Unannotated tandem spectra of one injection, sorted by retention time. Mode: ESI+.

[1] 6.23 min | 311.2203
311.219	100
309.275	14
309.135	12
155.014	10
239.127	10
233.109	10
296.145	10
159.006	9
162.137	9
233.170	9

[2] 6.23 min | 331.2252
331.224	100
202.194	13
291.157	12
174.115	9
329.244	9
190.093	9
329.074	8
108.054	8
213.097	8
289.155	8

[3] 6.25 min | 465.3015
465.300	100
447.289	38
448.291	24
245.149	20
463.297	16
195.115	13
429.277	13
241.122	12
213.127	12
223.112	12

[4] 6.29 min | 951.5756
487.281	100
488.287	36
489.287	12
443.293	9
549.331	9
949.617	8
395.252	8
552.311	8
263.955	7
314.222	7

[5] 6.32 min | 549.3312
549.328	100
201.160	20
134.097	19
291.194	17
191.176	16
138.054	15
287.152	14
530.381	13
547.409	13
403.234	13

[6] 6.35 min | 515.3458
515.342	100
402.259	40
513.280	25
403.267	17
513.346	12
496.346	9
277.197	8
269.104	8
135.127	7
416.716	7

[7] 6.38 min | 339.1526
337.155	100
339.154	24
177.124	12
337.242	10
337.198	9
284.154	6
306.162	6
255.105	5
236.132	5
236.996	5

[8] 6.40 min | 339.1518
337.154	100
339.150	50
177.128	16
337.234	13
337.286	6
189.136	5
176.119	4
214.199	4
283.815	4
161.135	4

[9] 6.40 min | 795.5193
487.281	100
488.285	29
331.224	20
489.288	8
332.227	6
443.292	6
486.091	6
450.119	3
490.282	3
488.094	3

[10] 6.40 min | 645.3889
331.225	100
337.153	39
339.150	17
332.229	16
338.160	6
337.234	4
345.998	3
331.286	3
409.070	2
620.839	2

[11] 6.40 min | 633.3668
633.366	100
331.224	34
173.080	16
494.319	14
391.233	12
545.322	11
220.069	10
332.225	10
217.124	10
544.315	10

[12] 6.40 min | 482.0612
465.300	100
466.308	38
447.289	34
467.308	29
482.060	22
243.137	21
463.314	20
441.287	19
201.123	17
388.270	17

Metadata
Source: Cyanobacteria
Mass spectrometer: maXis
Preparation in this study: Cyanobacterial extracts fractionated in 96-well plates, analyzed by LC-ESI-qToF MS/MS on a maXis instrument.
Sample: method: LC-ESI-qToF MS/MS, maXis
Data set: Cyanobacteria
